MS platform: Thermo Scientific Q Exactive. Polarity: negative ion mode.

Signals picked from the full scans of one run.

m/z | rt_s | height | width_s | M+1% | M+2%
88.004 | 621 | 1.3e5 | 17 | - | -
158.082 | 621 | 8.3e4 | 68 | - | -
130.057 | 621 | 8.0e4 | 15 | - | -
102.019 | 621 | 7.5e4 | 10 | - | -
130.054 | 621 | 6.0e4 | 12 | - | -
354.102 | 621 | 5.7e4 | 8 | - | -
124.004 | 621 | 5.2e4 | 14 | - | -
270.082 | 621 | 4.2e4 | 12 | - | -
116.972 | 623 | 2.9e5 | 94 | - | -
118.969 | 623 | 1.0e5 | 44 | - | -
214.083 | 623 | 6.4e4 | 39 | - | -
216.051 | 623 | 4.1e4 | 8 | - | -
128.072 | 624 | 3.0e5 | 51 | - | -
119.035 | 624 | 1.7e5 | 59 | - | -
149.944 | 624 | 9.8e4 | 79 | - | -
151.040 | 624 | 9.7e4 | 236 | - | -
99.009 | 624 | 7.2e4 | 34 | - | -
103.956 | 624 | 5.7e4 | 24 | - | -
145.040 | 624 | 5.6e4 | 17 | - | -
164.035 | 624 | 4.9e4 | 25 | - | -
123.020 | 624 | 4.5e4 | 21 | - | -
309.170 | 624 | 4.2e4 | 29 | - | -
352.213 | 624 | 4.2e4 | 15 | - | -
123.858 | 624 | 4.1e4 | 29 | - | -
90.971 | 626 | 1.1e5 | 57 | - | -
122.024 | 626 | 5.9e4 | 7 | - | -
282.156 | 626 | 5.3e4 | 7 | - | -
189.041 | 626 | 4.1e4 | 18 | - | -
165.022 | 626 | 4.1e4 | 13 | - | -
151.061 | 627 | 1.5e5 | 7 | - | -
159.023 | 627 | 5.7e4 | 37 | - | -
225.169 | 627 | 4.8e4 | 20 | - | -
286.078 | 628 | 1.3e5 | 11 | - | -
188.939 | 628 | 4.2e4 | 26 | - | -
168.030 | 628 | 4.0e4 | 17 | - | -
199.055 | 630 | 3.2e5 | 24 | - | -
122.033 | 630 | 2.2e5 | 159 | - | -
268.068 | 630 | 4.5e4 | 6 | - | -
185.118 | 630 | 4.3e4 | 33 | - | -
279.138 | 630 | 4.2e4 | 8 | - | -
244.031 | 631 | 1.3e5 | 11 | - | -
301.120 | 631 | 1.1e5 | 13 | - | -
141.070 | 631 | 1.0e5 | 60 | - | -
207.999 | 631 | 5.5e4 | 43 | - | -
140.964 | 631 | 5.5e4 | 6 | - | -
231.050 | 631 | 4.1e4 | 38 | - | -
188.036 | 633 | 1.1e5 | 33 | - | -
222.012 | 633 | 1.1e5 | 33 | - | -
175.984 | 634 | 2.2e5 | 35 | - | -
206.002 | 634 | 1.8e5 | 43 | - | -
149.043 | 634 | 1.7e5 | 26 | - | -
100.040 | 634 | 1.6e5 | 23 | - | -
306.033 | 634 | 1.4e5 | 13 | - | -
264.022 | 634 | 8.0e4 | 14 | - | -
346.025 | 634 | 4.7e4 | 45 | - | -
312.050 | 634 | 4.5e4 | 10 | - | -
324.006 | 634 | 4.4e4 | 29 | - | -
147.986 | 635 | 2.8e5 | 9 | - | -
112.985 | 635 | 1.4e5 | 145 | - | -
319.076 | 635 | 1.1e5 | 29 | - | -
290.055 | 635 | 9.2e4 | 41 | - | -
148.102 | 637 | 1.6e5 | 17 | - | -
144.030 | 637 | 8.8e4 | 30 | - | -
123.989 | 638 | 1.2e5 | 65 | - | -
204.970 | 638 | 7.2e4 | 58 | - | -
101.061 | 640 | 2.9e5 | 226 | - | -
181.009 | 640 | 1.5e5 | 63 | - | -
156.965 | 640 | 5.7e4 | 50 | - | -
101.981 | 640 | 5.5e4 | 65 | - | -
162.960 | 640 | 4.0e4 | 36 | - | -
130.040 | 641 | 4.6e5 | 7 | - | -
232.026 | 645 | 5.3e4 | 36 | - | -
135.894 | 647 | 4.7e4 | 41 | - | -
130.040 | 648 | 2.9e5 | 12 | - | -
147.986 | 648 | 1.6e5 | 19 | - | -
332.145 | 650 | 3.8e5 | 27 | - | -
233.021 | 650 | 1.9e5 | 41 | - | -
270.039 | 650 | 6.5e4 | 40 | - | -
140.963 | 653 | 1.1e5 | 15 | - | -
176.093 | 653 | 5.3e4 | 12 | - | -
77.015 | 659 | 1.1e5 | 7 | - | -
140.963 | 663 | 1.1e5 | 13 | - | -
143.991 | 666 | 1.4e5 | 65 | - | -
223.020 | 667 | 1.1e5 | 54 | - | -
246.981 | 667 | 5.6e4 | 84 | - | -
256.995 | 669 | 1.1e5 | 31 | - | -
240.964 | 669 | 4.4e4 | 26 | - | -
193.911 | 675 | 5.2e4 | 76 | - | -
105.989 | 676 | 4.3e5 | 120 | - | -
130.040 | 676 | 1.1e5 | 14 | - | -
140.964 | 676 | 1.1e5 | 27 | - | -
77.015 | 676 | 1.1e5 | 15 | - | -
344.072 | 679 | 1.2e5 | 34 | - | -
148.970 | 679 | 5.4e4 | 26 | - | -
211.882 | 679 | 5.2e4 | 61 | - | -
468.099 | 679 | 4.6e4 | 16 | - | -
238.025 | 681 | 4.1e5 | 19 | 9 | 35
405.104 | 681 | 1.9e5 | 23 | 19 | -
459.108 | 681 | 8.0e4 | 20 | - | -
441.081 | 681 | 7.2e4 | 19 | 22 | -
221.104 | 681 | 6.3e4 | 86 | - | -
163.040 | 682 | 4.0e5 | 27 | 10 | -
119.050 | 682 | 2.9e5 | 29 | 10 | -
93.034 | 682 | 2.3e5 | 33 | 7 | -
361.140 | 682 | 1.5e5 | 14 | 25 | -
284.051 | 682 | 1.3e5 | 41 | - | -
276.054 | 682 | 8.7e4 | 20 | - | -
399.096 | 682 | 8.6e4 | 16 | - | -
216.043 | 682 | 7.5e4 | 16 | - | -
586.178 | 682 | 7.0e4 | 12 | 27 | -
580.160 | 682 | 6.1e4 | 16 | - | -
356.028 | 682 | 5.6e4 | 20 | - | -
218.999 | 682 | 4.1e4 | 30 | - | -
278.043 | 683 | 7.0e4 | 26 | - | -
216.900 | 683 | 7.0e4 | 49 | - | -
338.056 | 685 | 2.7e5 | 20 | 17 | -
278.034 | 685 | 1.1e5 | 22 | - | -
114.936 | 686 | 4.2e5 | 16 | - | -
322.078 | 686 | 1.4e5 | 22 | 11 | 15
263.073 | 686 | 1.1e5 | 29 | - | -
481.090 | 686 | 4.1e4 | 17 | - | -
107.050 | 686 | 4.0e4 | 41 | - | -
180.143 | 688 | 3.7e5 | 16 | - | -
124.984 | 688 | 7.0e4 | 75 | - | -
236.024 | 688 | 6.7e4 | 23 | - | -
162.019 | 688 | 4.6e4 | 49 | - | -
299.006 | 689 | 1.7e5 | 36 | 10 | -
220.996 | 689 | 1.5e5 | 27 | - | -
283.028 | 689 | 7.6e4 | 42 | - | -
359.015 | 689 | 4.7e4 | 16 | - | -
202.026 | 691 | 3.6e5 | 42 | 17 | 8
420.059 | 691 | 9.0e4 | 23 | - | -
236.971 | 691 | 8.5e4 | 46 | - | -
127.001 | 691 | 8.0e4 | 52 | - | -
314.946 | 691 | 6.6e4 | 25 | - | -
236.992 | 691 | 6.6e4 | 44 | - | -
360.038 | 691 | 6.6e4 | 22 | - | -
374.992 | 691 | 6.5e4 | 12 | - | -
234.976 | 692 | 2.1e5 | 49 | - | -
77.015 | 692 | 1.4e5 | 11 | - | -
115.003 | 692 | 5.3e4 | 20 | - | -
180.144 | 694 | 2.6e5 | 18 | - | -
183.004 | 694 | 9.6e4 | 44 | - | -
216.902 | 694 | 5.4e4 | 27 | - | -
76.012 | 694 | 4.9e4 | 54 | - | -
213.013 | 694 | 4.5e4 | 19 | - | -
146.046 | 695 | 3.7e5 | 7 | - | -
132.982 | 695 | 1.8e5 | 19 | - | -
383.137 | 695 | 1.3e5 | 7 | - | -
380.163 | 695 | 1.1e5 | 6 | - | -
215.129 | 695 | 5.8e4 | 7 | - | -
228.087 | 695 | 5.7e4 | 8 | - | -
320.047 | 695 | 4.7e4 | 6 | - | -
356.119 | 695 | 4.2e4 | 10 | - | -
254.170 | 696 | 4.2e5 | 8 | - | -
281.039 | 696 | 4.0e5 | 8 | - | -
116.035 | 696 | 2.6e5 | 7 | - | -
210.999 | 696 | 1.9e5 | 43 | - | -
432.083 | 696 | 1.7e5 | 10 | - | -
108.022 | 696 | 1.5e5 | 8 | - | -
360.152 | 696 | 1.5e5 | 8 | - | -
111.020 | 696 | 1.4e5 | 44 | - | -
237.091 | 696 | 1.4e5 | 6 | - | -
495.228 | 696 | 1.4e5 | 6 | - | -
501.215 | 696 | 1.3e5 | 7 | - | -
134.061 | 696 | 1.3e5 | 11 | - | -
132.030 | 696 | 1.3e5 | 7 | - | -
77.015 | 696 | 1.2e5 | 10 | - | -
156.121 | 696 | 1.1e5 | 7 | - | -
223.024 | 696 | 1.0e5 | 8 | - | -
90.971 | 696 | 8.3e4 | 8 | - | -
109.029 | 696 | 8.3e4 | 7 | - | -
370.026 | 696 | 8.2e4 | 6 | - | -
201.113 | 696 | 8.1e4 | 8 | - | -
597.327 | 696 | 7.9e4 | 6 | - | -
426.072 | 696 | 6.7e4 | 8 | - | -
181.014 | 696 | 6.6e4 | 10 | - | -
211.109 | 696 | 6.6e4 | 6 | - | -
112.104 | 696 | 6.4e4 | 8 | - | -
152.071 | 696 | 6.2e4 | 8 | - | -
229.007 | 696 | 5.9e4 | 10 | - | -
354.032 | 696 | 5.7e4 | 6 | - | -
403.025 | 696 | 5.4e4 | 6 | - | -
141.030 | 696 | 5.1e4 | 13 | - | -
399.117 | 696 | 5.0e4 | 6 | - | -
126.019 | 698 | 3.5e5 | 11 | - | -
199.055 | 698 | 2.8e5 | 20 | 22 | -
221.951 | 698 | 1.9e5 | 11 | - | -
94.030 | 698 | 1.2e5 | 8 | - | -
181.063 | 698 | 1.1e5 | 26 | - | -
263.016 | 698 | 1.1e5 | 6 | - | -
423.175 | 698 | 1.1e5 | 6 | - | -
148.040 | 698 | 1.0e5 | 37 | - | -
182.057 | 698 | 9.7e4 | 7 | - | -
336.134 | 698 | 9.5e4 | 7 | - | -
136.007 | 698 | 8.8e4 | 7 | - | -
182.009 | 698 | 8.5e4 | 7 | - | -
112.937 | 698 | 7.7e4 | 8 | - | -
116.051 | 698 | 7.1e4 | 8 | - | -
82.030 | 698 | 6.8e4 | 8 | - | -
